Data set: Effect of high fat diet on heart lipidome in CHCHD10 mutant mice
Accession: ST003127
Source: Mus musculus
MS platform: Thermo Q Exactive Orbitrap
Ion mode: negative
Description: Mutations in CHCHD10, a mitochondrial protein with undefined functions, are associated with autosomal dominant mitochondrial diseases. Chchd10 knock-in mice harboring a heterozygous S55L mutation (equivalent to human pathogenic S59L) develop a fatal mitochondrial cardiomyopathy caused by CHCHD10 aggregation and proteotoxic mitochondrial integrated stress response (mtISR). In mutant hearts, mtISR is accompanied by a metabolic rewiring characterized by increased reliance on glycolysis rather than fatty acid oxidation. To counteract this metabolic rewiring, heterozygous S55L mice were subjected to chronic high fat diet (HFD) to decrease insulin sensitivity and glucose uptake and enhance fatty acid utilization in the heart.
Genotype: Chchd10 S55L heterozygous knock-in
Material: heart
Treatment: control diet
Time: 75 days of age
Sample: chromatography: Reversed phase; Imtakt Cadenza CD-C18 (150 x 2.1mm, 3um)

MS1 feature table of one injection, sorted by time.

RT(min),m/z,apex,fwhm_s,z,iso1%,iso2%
16.34,265.1473,6.0e4,16,-,-,-
16.34,542.4534,5.8e4,7,-,-,-
16.34,828.4734,5.6e4,7,-,-,-
16.34,629.5139,5.2e4,6,-,-,-
16.34,564.4971,4.9e4,8,-,-,-
16.34,271.0546,4.7e4,3,-,-,-
16.35,767.5183,2.5e5,8,1,44,-
16.35,694.9939,2.1e5,112,-,-,-
16.35,895.4966,1.3e5,7,1,49,-
16.35,1441.0750,1.3e5,8,1,132,-
16.35,951.5271,1.2e5,8,1,72,-
16.35,899.5151,1.2e5,6,-,-,-
16.35,297.1526,1.2e5,32,-,-,-
16.35,675.5201,1.1e5,8,1,55,-
16.35,721.4812,8.4e4,10,-,-,-
16.35,901.5345,8.0e4,7,-,-,-
16.37,832.5436,3.9e5,8,1,47,-
16.37,877.5244,3.3e5,7,-,-,-
16.37,831.5287,3.2e5,9,-,-,-
16.37,1518.1197,2.6e5,8,1,87,43
16.37,748.5952,2.3e5,5,-,-,-
16.37,1553.1270,1.9e5,7,1,81,59
16.37,1467.1231,1.5e5,6,1,107,-
16.37,1588.1139,1.1e5,6,-,-,-
16.37,945.5119,1.1e5,9,1,76,-
16.37,888.6453,9.6e4,7,-,-,-
16.37,1541.0664,7.7e4,9,-,-,-
16.37,716.5016,6.5e4,8,-,-,-
16.37,803.5621,5.3e4,10,-,-,-
16.39,805.5241,2.9e5,8,1,32,25
16.39,1454.0963,1.8e5,6,1,59,-
16.39,906.6157,1.5e5,10,1,63,-
16.39,1536.1095,8.9e4,3,-,-,-
16.39,747.0288,6.0e4,6,-,-,-
16.41,810.5281,5.3e5,15,1,65,-
16.41,1559.0760,3.7e5,9,1,111,57
16.41,809.5185,2.9e5,12,-,-,-
16.41,893.4927,1.4e5,9,-,-,-
16.41,720.4962,1.4e5,10,-,-,-
16.41,941.4863,1.2e5,6,-,-,-
16.41,992.4856,9.6e4,8,-,-,-
16.41,986.4678,9.4e4,10,-,-,-
16.41,602.8912,7.6e4,6,-,-,-
16.41,1440.1023,7.2e4,5,-,-,-
16.43,651.9492,4.8e4,9,-,-,-
16.45,919.5057,3.5e5,9,1,62,-
16.47,918.4798,4.2e5,10,-,-,-
16.47,979.4526,3.3e5,12,1,63,-
16.47,892.4871,2.7e5,12,-,-,-
16.47,975.4561,2.2e5,6,-,-,-
16.47,844.5308,2.1e5,5,-,-,-
16.47,932.5025,1.7e5,8,1,67,-
16.47,940.4729,1.1e5,7,-,-,-
16.47,937.4553,1.0e5,7,-,-,-
16.47,934.4567,8.6e4,6,-,-,-
16.49,902.5175,4.7e5,8,1,54,-
16.49,924.4981,4.4e5,10,1,58,-
16.49,833.9048,1.3e5,8,-,-,-
16.49,634.8807,1.3e5,27,-,-,-
16.49,835.1702,1.3e5,7,-,-,-
16.49,208.7601,9.7e4,9,-,-,-
16.49,208.5117,7.9e4,6,-,-,-
16.51,208.6347,4.1e5,10,-,-,-
16.51,872.4867,3.9e5,10,1,42,-
16.51,1266.9828,2.0e5,10,-,-,-
16.51,208.8856,1.7e5,10,-,-,-
16.51,833.8839,1.4e5,7,-,-,-
16.53,1572.1675,4.1e5,8,1,107,64
16.53,1566.0726,4.0e5,9,1,137,52
16.53,747.4958,3.9e5,17,1,54,-
16.53,1529.1266,3.9e5,9,1,84,-
16.53,850.6219,3.8e5,8,-,-,-
16.53,722.6142,2.8e5,10,-,-,-
16.53,793.5328,2.6e5,9,1,57,-
16.53,810.5662,1.7e5,6,-,-,-
16.53,897.5525,1.5e5,10,-,-,-
16.55,744.4975,5.7e5,10,-,-,-
16.55,799.6282,2.2e5,7,-,-,-
16.55,878.5305,2.0e5,9,-,-,-
16.55,716.5237,1.8e5,8,-,-,-
16.55,772.6091,1.8e5,6,-,-,-
16.55,207.6350,1.4e5,5,-,-,-
16.57,781.6306,4.9e5,10,-,-,-
16.57,1558.1048,4.0e5,7,1,95,-
16.57,1564.1990,3.6e5,8,1,85,39
16.57,1466.9691,2.0e5,5,-,-,-
16.58,671.4651,4.9e5,13,1,53,-
16.58,759.5180,2.9e5,8,-,-,-
16.58,851.6286,1.6e5,8,-,-,-
16.60,723.4965,5.2e5,13,1,43,-
16.60,206.6428,3.4e5,7,-,-,-
16.60,206.8937,1.8e5,6,-,-,-
16.62,213.8259,2.1e5,6,-,-,-
16.64,869.5693,2.6e5,10,-,-,-
16.66,221.5154,1.4e5,15,-,-,-
16.68,221.6408,4.4e5,14,-,-,-
16.68,792.5577,2.7e5,8,-,-,-
16.70,920.5661,5.1e5,11,-,-,-
16.70,792.5209,2.1e5,10,-,-,-
16.70,221.8918,1.0e5,11,-,-,-
